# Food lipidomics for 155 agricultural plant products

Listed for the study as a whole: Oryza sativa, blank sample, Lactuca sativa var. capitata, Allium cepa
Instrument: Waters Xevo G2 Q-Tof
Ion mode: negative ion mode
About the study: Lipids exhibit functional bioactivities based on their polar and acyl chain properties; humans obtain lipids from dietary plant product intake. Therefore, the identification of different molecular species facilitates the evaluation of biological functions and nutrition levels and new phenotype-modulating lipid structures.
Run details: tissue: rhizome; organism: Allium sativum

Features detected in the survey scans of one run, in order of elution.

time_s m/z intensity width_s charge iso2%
395 164.838 1.4e2 4 - -
395 740.685 2.1e2 1 - -
396 243.897 3.4e2 7 - -
396 1077.763 2.9e2 3 - -
396 261.896 2.1e2 2 - -
397 756.447 3.3e2 3 - -
397 221.841 3.2e2 4 - -
397 142.883 3.2e2 5 - -
397 1049.742 3.0e2 3 - -
397 134.895 2.3e2 2 - -
397 146.963 1.2e2 2 - -
397 1050.744 3.7e2 3 1 -
397 1076.770 3.5e2 5 - -
397 318.719 1.6e2 3 - -
397 324.719 1.2e2 2 - -
397 146.037 1.2e2 2 - -
397 191.855 1.1e2 4 - -
397 159.980 2.3e2 3 - -
397 669.446 2.3e2 2 - -
398 121.042 2.2e2 3 - -
398 137.012 4.7e2 2 - -
398 160.843 1.6e2 2 - -
398 146.966 3.2e2 7 - -
398 888.704 2.8e2 2 - -
398 182.837 2.4e2 2 - -
398 320.717 4.0e2 3 - -
398 148.051 1.5e2 3 - -
399 142.879 3.5e2 2 - -
399 1059.791 2.3e2 2 - -
399 195.816 3.3e2 2 - -
399 673.481 2.2e2 1 - -
400 109.039 4.3e2 2 - -
400 1086.781 4.4e2 2 - -
400 672.475 3.1e2 2 - -
400 696.473 3.6e2 7 - -
400 168.989 1.1e2 4 - -
400 109.042 4.3e2 5 - -
400 318.722 1.4e2 2 - -
401 1085.770 2.4e2 2 - -
401 106.042 1.8e2 2 - -
402 673.469 1.6e2 5 - -
402 1087.789 1.5e2 2 - -
402 672.483 4.2e2 3 - -
402 219.844 3.8e2 2 - -
402 697.479 2.8e2 4 - -
402 758.458 2.4e2 4 - -
402 288.758 1.4e2 3 - -
402 130.042 1.4e2 4 - -
403 195.809 3.0e2 3 - -
403 324.716 2.3e2 1 - -
403 315.203 1.9e2 2 - -
403 188.890 1.6e2 1 - -
404 124.050 1.6e2 3 - -
404 137.010 1.4e2 2 - -
404 1445.967 4.1e2 3 - -
404 221.845 3.2e2 8 - -
404 107.022 2.8e2 2 - -
404 139.009 2.2e2 2 - -
404 261.896 2.0e2 2 - -
404 219.842 4.1e2 4 - -
404 696.473 3.4e2 3 - -
404 197.805 2.9e2 2 - -
405 322.712 4.8e2 3 - -
405 109.039 3.7e2 5 - -
405 299.198 3.2e2 5 - -
405 110.026 1.2e2 1 - -
406 1445.943 4.7e2 2 1 -
406 255.820 3.9e2 1 - -
406 189.860 1.3e2 3 - -
406 136.055 2.0e2 2 - -
406 134.035 2.0e2 2 - -
406 195.807 2.3e2 2 - -
406 1447.955 2.3e2 3 - -
407 756.438 2.8e2 2 - -
407 148.049 1.4e2 3 - -
407 243.901 2.8e2 3 - -
407 177.905 1.5e2 2 - -
407 142.880 2.5e2 1 - -
408 130.038 2.0e2 1 - -
408 187.942 1.1e2 2 - -
408 221.840 3.3e2 1 - -
408 696.460 2.4e2 3 - -
408 121.042 2.8e2 2 - -
408 780.440 1.9e2 2 - -
408 1445.910 1.5e2 1 - -
409 137.008 1.2e2 2 - -
409 162.895 5.0e2 2 - -
409 101.935 1.7e2 2 - -
409 756.443 1.6e2 1 - -
409 286.754 1.4e2 2 - -
410 672.463 2.6e2 1 - -
410 130.991 1.1e2 2 - -
410 299.203 3.7e2 5 - -
410 142.883 3.0e2 3 - -
410 116.928 1.4e2 2 - -
411 199.803 2.5e2 1 - -
411 1446.950 2.0e2 2 - -
411 123.055 1.7e2 4 - -
411 127.053 1.2e2 3 - -
411 144.883 2.9e2 2 - -
412 107.027 1.6e2 2 - -
412 479.484 2.4e2 2 - -
412 1078.767 4.4e2 3 - -
412 243.895 1.9e2 2 - -
412 199.806 3.0e2 2 - -
412 221.843 2.4e2 3 - -
413 1051.745 1.7e2 4 - -
413 1051.769 2.1e2 2 - -
413 299.204 4.3e2 1 - -
413 162.839 1.6e2 2 - -
413 696.470 3.3e2 3 - -
413 159.986 1.6e2 2 - -
414 107.024 1.9e2 2 - -
414 802.571 1.1e2 3 - -
414 144.877 3.4e2 2 - -
414 123.057 2.1e2 2 - -
415 146.967 3.3e2 2 - -
415 134.033 1.8e2 3 - -
415 142.883 2.4e2 4 - -
415 672.470 3.2e2 3 - -
415 133.039 3.1e2 2 - -
415 753.424 1.3e2 2 - -
416 219.850 3.4e2 2 - -
416 1469.937 1.8e2 2 - -
416 160.846 1.6e2 1 - -
416 174.959 1.6e2 2 - -
416 255.827 1.5e2 2 - -
416 107.028 1.3e2 4 - -
416 243.895 3.9e2 2 - -
416 182.838 1.9e2 3 - -
416 106.043 1.3e2 2 - -
416 221.841 3.1e2 5 - -
416 157.930 1.4e2 2 - -
416 300.198 1.2e2 1 - -
417 734.452 1.3e2 1 - -
417 319.224 1.7e2 2 - -
417 162.891 1.1e2 2 - -
418 144.878 4.1e2 1 - -
418 1451.005 3.6e2 2 - -
418 485.287 1.4e2 3 - -
418 197.809 4.5e2 4 - -
418 1469.966 2.8e2 2 - -
418 121.042 1.8e2 2 - -
418 255.819 4.1e2 2 - -
419 199.802 2.7e2 6 - -
419 136.051 1.6e2 2 - -
419 300.206 1.1e2 2 - -
419 189.859 1.1e2 2 - -
419 182.836 1.2e2 1 - -
419 693.444 1.9e2 2 - -
420 121.025 1.2e2 3 - -
420 723.986 2.8e2 2 - -
420 322.717 3.3e2 4 - -
420 119.947 1.9e2 1 - -
420 195.812 4.0e2 9 - -
420 134.033 1.3e2 2 - -
421 318.720 1.2e2 1 - -
421 319.232 1.8e2 1 - -
422 318.714 4.8e2 2 - -
422 144.881 4.1e2 4 - -
422 672.471 3.5e2 4 - -
422 109.042 3.4e2 4 - -
422 723.489 2.1e2 3 - -
422 221.847 2.1e2 2 - -
422 286.757 1.0e2 3 - -
423 123.055 1.4e2 2 - -
423 144.878 3.0e2 3 - -
423 1469.947 2.5e2 2 - -
424 1470.987 3.3e2 3 - -
424 146.879 1.8e2 2 - -
424 758.460 2.2e2 1 - -
424 430.634 1.5e2 1 - -
425 695.471 4.7e2 2 - -
425 1448.966 5.0e2 3 - -
426 243.904 1.3e2 1 - -
426 219.845 4.6e2 5 - -
426 121.037 1.7e2 2 - -
426 162.837 1.5e2 2 - -
427 195.809 4.0e2 3 - -
427 697.485 1.8e2 4 - -
427 137.012 1.1e2 2 - -
427 182.836 2.1e2 2 - -
427 142.884 2.6e2 2 - -
428 299.205 2.4e2 2 - -
428 148.048 1.3e2 3 - -
428 672.466 3.0e2 2 - -
428 324.715 2.1e2 3 - -
429 243.899 3.9e2 2 - -
429 195.809 4.4e2 2 - -
429 146.966 3.5e2 3 - -
429 122.031 1.9e2 2 - -
429 189.856 1.4e2 2 - -
429 794.634 1.2e2 2 - -
429 300.202 1.1e2 2 - -
430 102.933 1.7e2 2 - -
430 139.008 1.6e2 2 - -
430 136.049 1.3e2 4 - -
430 121.036 1.6e2 1 - -
430 138.017 1.4e2 2 - -
430 159.974 1.5e2 2 - -
430 219.848 4.6e2 1 - -
430 106.040 4.1e2 2 - -
431 142.882 3.2e2 3 - -
431 134.894 1.8e2 2 - -
431 697.490 2.1e2 2 - -
431 124.050 1.7e2 5 - -
431 734.478 1.8e2 3 - -
431 182.837 1.4e2 2 - -
431 672.466 4.3e2 1 - -
431 673.483 1.3e2 2 - -
432 148.056 1.6e2 1 - -
432 255.816 1.9e2 2 - -
432 257.818 1.5e2 3 - -
433 696.476 2.4e2 2 - -
433 318.722 1.5e2 3 - -
434 243.903 2.8e2 2 - -
434 124.049 1.6e2 4 - -
434 137.008 1.4e2 1 - -
434 255.820 1.8e2 3 - -
434 164.840 1.5e2 2 - -
434 696.463 3.8e2 2 - -
434 322.708 3.1e2 1 - -
435 1447.958 1.7e2 2 - -
435 106.038 1.3e2 3 - -
435 134.038 1.3e2 1 - -
435 320.719 4.2e2 3 - -
435 142.882 2.9e2 3 - -
435 146.880 2.6e2 1 - -
435 697.490 2.3e2 3 - -
436 221.840 3.3e2 2 - -
436 189.860 2.3e2 2 - -
436 182.839 2.8e2 2 - -
436 201.956 2.1e2 3 - -
437 162.838 2.1e2 4 - -
437 116.931 1.9e2 2 - -
437 673.467 1.1e2 3 - -
437 134.897 1.0e2 3 - -
438 672.489 3.2e2 2 - -
438 106.039 2.1e2 2 - -
438 181.935 2.1e2 2 - -
438 136.051 1.5e2 2 - -
438 223.835 1.4e2 2 - -
438 299.200 3.2e2 3 - -
438 121.039 1.5e2 6 - -
439 221.844 3.0e2 3 - -
439 243.902 2.6e2 1 - -
439 134.034 1.3e2 2 - -
439 101.934 3.0e2 2 - -
439 195.811 3.9e2 3 - -
439 758.463 1.6e2 2 - -
439 119.027 1.2e2 3 - -
439 123.054 1.2e2 7 - -
439 322.712 4.5e2 3 - -
440 144.880 4.3e2 4 - -
440 1423.960 2.2e2 3 - -
440 146.963 2.7e2 3 - -
440 318.721 2.3e2 2 - -
440 146.973 1.9e2 2 - -
440 1447.976 1.4e2 2 - -
441 324.711 2.1e2 6 - -
441 160.841 1.9e2 1 - -
442 320.719 4.0e2 2 - -
442 142.881 3.2e2 1 - -
442 243.897 2.4e2 2 - -
442 697.467 2.0e2 2 - -
442 137.034 1.5e2 2 - -
442 673.479 3.6e2 2 - -
442 195.811 2.9e2 2 - -
442 133.039 1.5e2 1 - -
443 123.056 1.3e2 1 - -
443 219.846 2.4e2 2 - -
443 162.839 1.0e2 2 - -
444 697.484 2.1e2 2 - -
444 121.040 2.1e2 1 - -
444 142.882 2.7e2 2 - -
445 322.717 2.0e2 1 - -
445 191.860 1.3e2 2 - -
445 144.921 1.6e2 2 - -
445 199.804 3.2e2 2 - -
445 144.881 2.3e2 4 - -
446 672.471 3.5e2 5 - -
446 243.901 2.9e2 2 - -
446 320.713 3.6e2 3 - -
446 134.035 1.9e2 1 - -
446 758.457 1.8e2 2 - -
446 106.040 1.7e2 2 - -
446 136.048 2.6e2 1 - -
447 182.837 2.4e2 2 - -
447 257.818 1.9e2 2 - -
447 101.935 1.0e2 2 - -
447 673.469 1.6e2 1 - -
447 181.942 1.4e2 2 - -
447 142.885 2.2e2 2 - -
448 320.718 3.3e2 3 - -
448 182.843 1.5e2 3 - -
448 144.873 2.1e2 1 - -
449 695.473 4.9e2 2 - -
449 107.023 1.8e2 6 - -
449 219.845 3.7e2 4 - -
449 485.283 1.0e2 1 - -
450 142.884 1.5e2 2 - -
450 734.457 1.4e2 5 - -
450 101.932 1.1e2 3 - -
450 195.813 4.0e2 2 - -
450 195.808 3.0e2 3 - -
450 146.972 2.7e2 2 - -
450 324.712 1.1e2 3 - -
450 169.878 1.1e2 2 - -
451 146.963 3.1e2 5 - -
451 216.884 3.0e2 1 - -
451 697.470 2.1e2 1 - -
451 322.715 3.3e2 5 - -
451 695.473 4.6e2 2 - -
451 672.474 2.4e2 3 - -
451 134.892 1.3e2 2 - -
452 933.727 2.1e2 3 - -
452 734.457 1.5e2 2 - -
452 261.896 1.1e2 2 - -
453 216.881 1.5e2 2 - -
453 756.434 1.1e2 3 - -
453 221.841 2.3e2 3 - -
453 693.454 1.9e2 1 - -
453 148.052 1.2e2 3 - -
454 243.896 3.2e2 2 - -
454 219.847 4.7e2 5 - -
454 944.768 4.5e2 5 - -
454 197.808 3.4e2 2 - -
454 139.002 1.1e2 3 - -
454 320.715 3.6e2 5 - -
455 696.480 2.3e2 4 - -
455 322.716 4.2e2 2 - -
455 195.813 2.1e2 2 - -
456 174.955 1.2e2 2 - -
456 106.042 2.2e2 2 - -
456 107.024 2.1e2 2 - -
456 943.745 1.6e2 2 1 -
456 226.893 1.4e2 2 - -
456 146.966 4.0e2 2 - -
456 324.719 1.7e2 3 - -
456 160.893 1.4e2 2 - -
456 182.837 2.0e2 3 - -
457 138.017 3.4e2 2 - -
457 195.806 3.0e2 4 - -
457 157.932 1.3e2 1 - -
457 216.880 1.6e2 1 - -
457 121.034 1.4e2 1 - -
457 131.038 2.0e2 2 - -
457 286.757 2.0e2 3 - -
458 255.820 2.5e2 2 - -
458 125.035 1.5e2 2 - -
458 191.860 2.2e2 2 - -
458 144.880 3.7e2 8 - -
459 672.464 2.7e2 3 - -
459 199.802 3.1e2 2 - -
459 100.930 3.9e2 4 - -
459 673.485 2.1e2 2 - -
459 160.840 1.6e2 2 - -
459 159.978 1.3e2 2 - -
460 146.967 3.4e2 3 - -
460 221.842 2.3e2 4 - -
460 162.843 2.1e2 2 - -
460 136.055 1.8e2 2 - -
461 124.048 4.6e2 1 - -
461 121.042 2.9e2 2 - -
461 189.860 1.0e2 3 - -
461 137.032 2.0e2 2 - -
462 142.882 2.3e2 3 - -
462 319.222 1.2e2 2 - -
462 320.710 4.9e2 1 - -
462 107.025 1.8e2 3 - -
462 119.947 1.7e2 3 - -
463 219.845 4.0e2 4 - -
463 111.008 3.9e2 1 - -
463 324.711 1.9e2 4 - -
463 106.043 2.1e2 2 - -
463 162.839 1.1e2 2 - -
463 121.040 1.9e2 2 - -
464 146.962 2.2e2 5 - -
464 130.039 1.7e2 2 - -
464 734.447 1.5e2 1 - -
464 134.034 2.0e2 2 - -
464 957.783 4.9e2 1 - -
464 144.875 1.9e2 1 - -
464 947.749 4.2e2 3 - -
464 672.461 2.6e2 4 - -
464 142.884 2.1e2 2 - -
464 148.045 1.7e2 2 - -
464 673.477 1.3e2 1 - -
464 216.882 1.3e2 3 - -
465 160.840 1.4e2 2 - -
465 199.803 4.5e2 2 - -
465 123.059 2.2e2 2 - -
465 363.953 1.4e2 2 - -
465 195.814 2.9e2 1 - -
465 697.494 1.9e2 2 - -
465 157.051 1.0e2 2 - -
466 958.793 3.0e2 2 - -
466 734.466 1.8e2 2 - -
466 320.719 2.5e2 2 - -
466 142.884 2.5e2 2 - -
